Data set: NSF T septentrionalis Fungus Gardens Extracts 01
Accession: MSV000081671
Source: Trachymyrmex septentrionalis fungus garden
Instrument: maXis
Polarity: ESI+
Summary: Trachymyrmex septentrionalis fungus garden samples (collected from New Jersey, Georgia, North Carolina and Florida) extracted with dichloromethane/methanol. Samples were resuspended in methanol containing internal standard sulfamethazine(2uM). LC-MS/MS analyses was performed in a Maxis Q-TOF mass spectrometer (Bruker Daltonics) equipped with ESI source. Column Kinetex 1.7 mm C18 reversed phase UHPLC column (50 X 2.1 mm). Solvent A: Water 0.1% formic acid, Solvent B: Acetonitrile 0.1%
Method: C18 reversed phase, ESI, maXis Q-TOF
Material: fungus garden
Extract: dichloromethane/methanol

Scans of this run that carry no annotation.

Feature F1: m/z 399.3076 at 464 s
mz,intensity
399.3080,100
397.3701,8
231.1382,7
309.0889,5
249.1226,5
245.0965,5
298.2768,4
181.0207,4
210.1302,4
382.3325,4
341.1769,4
194.0864,4
312.1800,4
377.2123,4

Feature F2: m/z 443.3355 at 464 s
mz,intensity
443.3338,100
360.0875,16
278.0078,13
361.0833,8
409.1977,5
261.1762,5
222.1505,4
327.1015,4
201.1673,4
274.0665,4
358.2669,4
307.1646,4
225.1624,4
337.1017,4

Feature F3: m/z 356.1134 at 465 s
mz,intensity
356.1130,100
300.0487,47
322.1274,30
266.0621,20
301.0580,13
265.0554,13
190.1329,11
167.9954,10
175.1105,10
323.1245,10
354.2766,7
267.0683,6
193.0613,6
189.1267,5

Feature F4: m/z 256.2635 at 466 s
mz,intensity
256.2613,100
202.1696,9
239.1840,7
201.1639,7
199.1447,6
171.1220,6
181.0632,6
215.1480,6
175.1505,5
198.1440,5
213.1637,5
196.1178,4
185.1335,4
200.2142,4

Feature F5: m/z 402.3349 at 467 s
mz,intensity
402.3304,100
400.3072,35
400.4054,22
357.2563,19
285.1859,18
257.0735,17
367.4275,17
216.0914,16
359.2345,16
225.0515,16
220.0941,15
366.2301,14
225.1522,14
299.2136,14

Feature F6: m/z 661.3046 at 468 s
mz,intensity
661.3030,100
307.2000,17
605.2354,12
606.2411,8
643.3860,8
362.3406,7
377.1689,7
658.4064,7
395.2133,6
380.1630,6
377.2095,6
659.4322,5
229.0961,5
349.2532,5

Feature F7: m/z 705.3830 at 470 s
mz,intensity
705.3812,100
402.3329,4
311.2859,3
703.3220,3
184.0697,3
625.3118,2
283.2641,2
357.1226,2
249.0916,2
222.1304,2
377.2169,2
401.3259,2
257.1062,2
703.4263,2

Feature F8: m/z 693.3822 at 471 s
mz,intensity
693.3822,100
636.4332,6
575.5171,6
513.7401,6
311.2909,5
305.2496,5
645.1505,4
597.4789,4
327.2644,4
690.4505,4
245.0885,4
327.7036,4
207.1200,4
248.1405,4

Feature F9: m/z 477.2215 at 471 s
mz,intensity
245.0986,100
299.0630,96
225.0681,46
231.1176,43
345.1276,38
251.0443,35
225.0396,33
223.0671,31
363.1740,30
227.0810,24
233.0920,23
328.1294,23
215.0924,22
342.1436,20

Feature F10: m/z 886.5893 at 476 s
mz,intensity
707.3967,100
886.5890,44
708.3919,38
367.2589,24
759.3522,17
219.1753,16
237.1282,15
211.1144,15
221.1371,14
760.3499,11
575.4910,11
685.4299,10
709.4139,10
220.1788,9

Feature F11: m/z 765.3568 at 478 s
mz,intensity
707.3969,100
708.4038,32
709.4012,12
311.2956,3
762.3406,3
761.3395,2

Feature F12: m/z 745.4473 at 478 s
mz,intensity
211.1340,100
229.1443,55
603.5329,51
457.2733,38
604.5449,23
311.2918,19
184.0799,18
439.2634,17
230.1488,16
329.2338,16
311.2238,13
309.2733,12
289.0785,11
339.1710,11

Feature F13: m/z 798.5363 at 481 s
mz,intensity
798.5373,100
519.2272,59
517.2075,57
219.1767,48
367.2617,46
255.1369,40
518.2164,36
233.1901,33
209.0955,27
256.1431,25
669.3799,25
221.1785,24
795.4525,23
212.1144,22

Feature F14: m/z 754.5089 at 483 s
mz,intensity
184.0759,100
255.1365,57
367.2608,52
237.1284,46
277.2153,46
211.1119,45
410.3221,32
754.5115,31
324.2370,28
219.1749,27
233.1846,27
323.2322,26
209.0924,25
377.3214,22

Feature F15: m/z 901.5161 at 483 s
mz,intensity
445.2433,100
401.2159,96
629.3566,84
211.1341,80
901.5085,72
255.1588,61
402.2246,43
217.1059,35
483.2937,30
673.3772,26
229.1439,23
573.2989,22
520.2357,20
866.4922,19

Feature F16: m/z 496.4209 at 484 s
mz,intensity
247.1124,100
239.1422,40
360.1469,34
233.0909,29
202.0815,24
245.0927,20
253.1540,19
185.0811,18
248.1149,18
480.2339,18
494.3801,18
205.1014,18
229.1030,18
450.3367,18

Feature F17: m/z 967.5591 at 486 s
mz,intensity
967.5608,100
575.5050,3
938.9176,2
589.3651,2
965.4873,2
965.4003,2
634.3818,2
715.9585,2
726.3895,2
735.3741,2
603.5277,2
905.4789,1
328.2272,1
261.1777,1

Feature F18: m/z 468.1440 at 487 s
mz,intensity
364.0813,100
468.1447,82
368.3514,30
365.0802,20
311.2947,15
287.1404,13
312.0474,8
366.0801,8
390.0966,7
369.3566,7
224.1168,7
223.1100,6
260.0185,6
329.3287,6

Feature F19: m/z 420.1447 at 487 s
mz,intensity
284.0551,100
285.0603,14
418.1823,7
397.2249,5
191.1429,4
167.9908,4
418.4398,3
268.0764,3
286.0556,3
250.0685,3
181.0981,2
199.0586,2
184.0854,2
170.0053,2

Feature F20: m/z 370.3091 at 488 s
mz,intensity
370.3099,100
300.2316,6
255.2058,4
263.1473,4
368.2111,3
255.0992,3
245.1352,3
214.1085,3
185.1364,3
219.0744,3
227.1814,3
212.1092,3
353.2943,3
189.0680,3

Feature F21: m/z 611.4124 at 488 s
mz,intensity
611.4130,100
283.2613,12
259.2426,11
549.3777,11
609.3618,11
476.2369,6
592.2979,6
177.1640,6
216.0939,6
594.3185,5
245.0955,5
270.2851,5
356.1303,5
297.1844,5

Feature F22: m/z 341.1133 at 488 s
mz,intensity
259.0355,100
226.0557,18
260.0373,14
175.1366,6
174.1273,3
206.0981,3
227.0558,3
176.1380,2
327.2161,2
241.1669,2
225.0490,2

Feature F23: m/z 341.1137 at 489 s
mz,intensity
259.0369,100
260.0378,14
226.0540,11
261.0337,9
206.0975,7
227.0588,4
226.0979,2
265.0805,2
324.1861,2
308.1374,2
269.1306,2
232.1262,2

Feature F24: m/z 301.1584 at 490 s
mz,intensity
223.1118,100
301.1587,26
224.1146,14
194.0715,13
208.0901,13
195.0805,12
180.0952,10
181.0659,7
205.1028,6
179.0834,5
181.0986,5
190.0793,5
195.1169,4
177.0724,4

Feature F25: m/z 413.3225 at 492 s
mz,intensity
413.3224,100
411.2659,13
410.3813,11
206.1147,8
214.1767,8
218.1539,7
397.2274,7
308.2907,6
211.1145,5
333.0562,5
282.1975,5
251.1932,5
358.2537,5
231.1142,5

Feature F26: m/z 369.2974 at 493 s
mz,intensity
369.3009,100
340.3240,28
257.1264,23
192.0931,21
225.1665,20
312.1468,20
219.1902,18
201.1120,18
349.2092,17
219.1714,17
303.1107,17
283.2589,16
367.1973,15
213.0800,14

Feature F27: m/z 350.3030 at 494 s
mz,intensity
350.3042,100
264.0992,92
324.1571,89
203.0794,79
201.1273,72
301.2877,69
254.1017,68
272.1448,65
275.2357,65
267.1049,63
229.1973,62
330.2560,62
335.1633,60
322.1967,59

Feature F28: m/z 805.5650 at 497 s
mz,intensity
382.3114,100
383.3136,24
424.2318,14
425.2909,10
384.3153,3
426.2841,2
623.5065,2
602.5170,2
425.2395,2

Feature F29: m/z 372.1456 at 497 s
mz,intensity
316.0839,100
372.1438,39
260.0194,37
317.0877,12
191.1455,7
318.0729,4
261.0267,3
262.0110,2

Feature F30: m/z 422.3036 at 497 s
mz,intensity
422.3030,100
404.2912,57
420.3648,24
405.3008,22
327.1741,20
171.1255,16
251.1442,12
266.1325,11
249.1237,11
301.1589,10
283.1483,10
328.1883,10
214.1626,9
323.2000,8

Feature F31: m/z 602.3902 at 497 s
mz,intensity
585.3652,100
413.2158,88
431.2258,42
231.1252,30
207.0970,26
241.1115,26
309.2839,26
546.2025,25
586.3727,24
215.0861,21
414.2279,19
582.4158,19
459.2954,18
229.1479,18

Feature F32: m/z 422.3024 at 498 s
mz,intensity
422.2982,100
327.1788,83
420.3598,67
405.2934,62
404.2893,40
249.1264,39
221.0935,25
251.1418,24
364.3974,18
190.0770,18
171.1637,17
306.2295,17
343.9026,16
261.1280,16

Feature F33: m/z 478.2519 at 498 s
mz,intensity
478.2548,100
231.1118,10
247.1169,7
363.1709,7
244.1067,7
345.1331,6
270.1367,6
287.1236,5
205.0987,5
232.1183,5
245.1187,5
361.1599,5
360.1484,5
229.1025,5

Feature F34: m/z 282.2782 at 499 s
mz,intensity
282.2817,100
185.1291,48
228.1840,38
211.1457,38
227.1763,33
225.1643,31
256.2612,28
242.2605,26
188.7943,25
199.1234,24
253.1900,23
237.1522,22
173.1324,21
215.1391,21

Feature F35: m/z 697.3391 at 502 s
mz,intensity
581.2422,100
637.3045,43
582.2438,31
659.2874,21
525.1785,17
638.3067,13
393.0900,10
639.3093,8
660.2889,8
283.2628,7
526.1840,7
583.2415,7
394.0871,5
695.4398,4

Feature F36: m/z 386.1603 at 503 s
mz,intensity
386.1608,100
260.0210,71
384.3596,35
261.0243,30
201.1633,28
384.3220,23
369.2672,20
309.2508,20
329.1893,20
384.4658,20
344.2379,19
205.1048,18
246.1285,17
349.1005,17

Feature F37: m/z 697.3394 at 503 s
mz,intensity
581.2416,100
659.2845,37
637.3045,34
582.2475,31
638.3029,17
525.1857,15
283.2608,15
695.4216,12
393.0874,10
583.2435,7
337.0185,6
660.3030,6
469.1253,5
677.3079,5

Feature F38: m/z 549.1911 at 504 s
mz,intensity
395.0564,100
167.9936,78
228.0676,51
377.0429,40
184.0411,29
397.0497,26
206.0103,21
378.1544,17
491.3751,16
396.0616,15
431.3520,13
230.0611,11
179.1823,11
229.0717,11

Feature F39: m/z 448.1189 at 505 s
mz,intensity
279.9320,100
199.9665,27
280.9322,16
281.9290,8
201.9634,6
446.3868,5
243.1187,4
200.9659,4
165.9833,4
263.9206,3
331.1420,3
204.0854,3
299.1843,2
445.2812,2

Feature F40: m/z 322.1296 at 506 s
mz,intensity
167.9936,100
322.1283,90
212.0014,14
244.1640,14
240.2317,13
204.1810,13
232.1187,12
203.1035,11
230.8668,11
241.1454,10
290.1082,10
213.0628,9
205.1953,9
320.2422,9

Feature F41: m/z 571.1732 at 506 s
mz,intensity
571.1736,100
399.0295,38
404.1927,20
569.5360,14
369.3563,12
569.5604,11
213.1090,10
290.1303,9
236.0264,9
187.0686,8
176.1518,8
410.1333,8
209.0806,8
257.1332,8

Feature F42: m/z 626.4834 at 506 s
mz,intensity
283.2631,100
284.2654,35
459.2505,12
623.0349,10
231.1158,10
477.2847,8
321.2324,8
219.1150,8
234.1254,7
263.1347,7
313.1292,6
410.2580,6
386.2525,6
379.1830,6

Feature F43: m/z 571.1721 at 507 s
mz,intensity
571.1730,100
404.1872,36
399.0270,27
569.5345,24
377.0404,16
405.1892,9
244.0073,8
368.3472,6
400.0329,6
331.2143,6
569.3530,5
195.1349,5
401.0145,4
337.2086,4

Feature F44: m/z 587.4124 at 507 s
mz,intensity
587.4124,100
569.5291,13
244.1305,10
234.1477,6
570.5403,5
308.2947,5
585.4156,5
530.3475,5
418.2256,5
417.2092,4
421.2541,4
262.1439,3
208.1205,3
369.2407,3

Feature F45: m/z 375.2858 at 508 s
mz,intensity
373.2514,100
373.3663,84
215.0880,32
203.1735,31
356.2488,29
213.1597,28
182.0960,27
195.1015,27
278.2111,27
313.2501,27
242.1152,26
270.2782,26
295.1898,25
185.1129,25

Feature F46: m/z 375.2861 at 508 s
mz,intensity
373.2523,100
197.1342,73
325.2930,71
318.0838,60
373.1563,60
172.9909,58
277.2147,56
273.1125,55
222.1740,54
175.1432,51
220.1370,48
220.1141,47
248.1534,47
271.1545,47

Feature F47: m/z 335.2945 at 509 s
mz,intensity
224.1282,100
256.2624,68
235.1425,59
333.2520,50
235.1668,43
291.1178,43
274.2506,41
194.1256,40
167.9948,38
198.0928,37
231.1637,36
229.1027,35
220.0861,34
228.1483,31

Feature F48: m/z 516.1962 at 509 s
mz,intensity
365.1886,100
516.1971,91
366.1972,19
367.1978,6
292.0349,6
261.1230,6
303.1290,6
380.2516,5
223.1528,5
405.2570,5
259.1522,4
248.1126,4
353.2930,4
181.0964,4

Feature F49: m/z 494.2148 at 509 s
mz,intensity
265.1584,100
343.2059,57
283.2620,39
266.1623,28
344.2080,10
476.2346,8
284.2658,5
477.2357,4
187.1195,4
223.1115,4
232.1207,3
345.2048,3
267.1661,3
175.1485,3

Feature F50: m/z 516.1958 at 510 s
mz,intensity
365.1837,100
516.1960,53
366.1854,26
303.1684,13
210.0926,11
262.1415,11
271.2099,11
456.3838,11
329.1234,10
364.1691,10
418.2120,10
248.1549,9
482.3256,9
307.1239,9

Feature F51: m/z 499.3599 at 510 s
mz,intensity
499.3603,100
335.2155,12
181.0999,5
353.2210,5
266.1597,5
387.2709,5
223.0933,5
442.2914,4
205.0982,4
247.1995,4
343.2019,4
193.1080,4
267.1623,4
265.1661,4

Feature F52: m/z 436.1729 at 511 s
mz,intensity
332.1110,100
436.1743,60
358.1259,44
359.1280,21
333.1117,17
434.3740,14
254.0694,10
169.9952,10
301.1605,9
228.0435,9
419.1570,9
283.2666,7
418.1629,7
178.0812,7

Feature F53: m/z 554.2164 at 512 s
mz,intensity
239.1443,100
355.0696,37
299.0612,26
223.0628,26
285.0099,24
356.0707,19
225.0414,18
281.0495,12
554.2224,11
286.0125,10
356.1146,10
267.9967,10
240.1473,10
316.0787,9

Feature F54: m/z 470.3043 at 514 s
mz,intensity
265.1588,100
343.2061,53
266.1637,19
344.2061,12
257.2216,5
267.1600,4
237.1650,3
167.9900,3
225.1324,3
223.1265,2
468.4520,2
232.1259,2
241.1027,2
468.2645,2

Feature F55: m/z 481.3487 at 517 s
mz,intensity
481.3493,100
367.2609,7
368.2619,4
231.1149,3
247.1073,2
437.3307,2
191.1438,2
325.3224,2
197.0919,2
248.1093,2
479.3333,2
479.4475,2
275.1438,2
219.1048,2

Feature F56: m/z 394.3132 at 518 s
mz,intensity
312.2005,100
295.2084,81
313.1986,75
392.3256,72
197.1354,68
183.1219,65
283.1342,64
312.2338,62
337.2494,60
377.3153,58
235.1466,56
392.2904,56
323.2459,54
377.2620,54

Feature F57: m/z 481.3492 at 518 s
mz,intensity
481.3526,100
367.2628,24
231.1167,13
205.1027,9
479.2357,7
325.3146,6
363.1602,5
233.1309,5
368.2686,5
231.0794,5
249.1224,5
478.3972,4
245.0910,4
229.1003,4

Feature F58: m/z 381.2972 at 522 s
mz,intensity
284.2939,100
379.2910,91
302.2456,76
381.2955,47
259.1312,45
209.1517,41
337.1649,40
242.0004,39
329.1275,39
227.1024,38
339.2807,38
173.0957,37
183.1181,35
229.1638,34

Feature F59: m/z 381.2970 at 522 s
mz,intensity
364.2267,100
284.2894,85
379.2462,75
179.0901,75
301.0537,73
256.1718,66
345.2301,64
323.2437,62
313.1943,57
287.1825,54
170.9931,53
362.1138,51
302.2424,50
229.0995,50

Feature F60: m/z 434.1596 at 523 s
mz,intensity
378.0985,100
434.1595,49
316.0813,30
260.0207,27
379.0997,18
253.1580,14
380.0936,10
317.0893,10
211.1127,6
318.0763,6
261.0231,5
432.3607,5
309.2877,5
300.0462,3
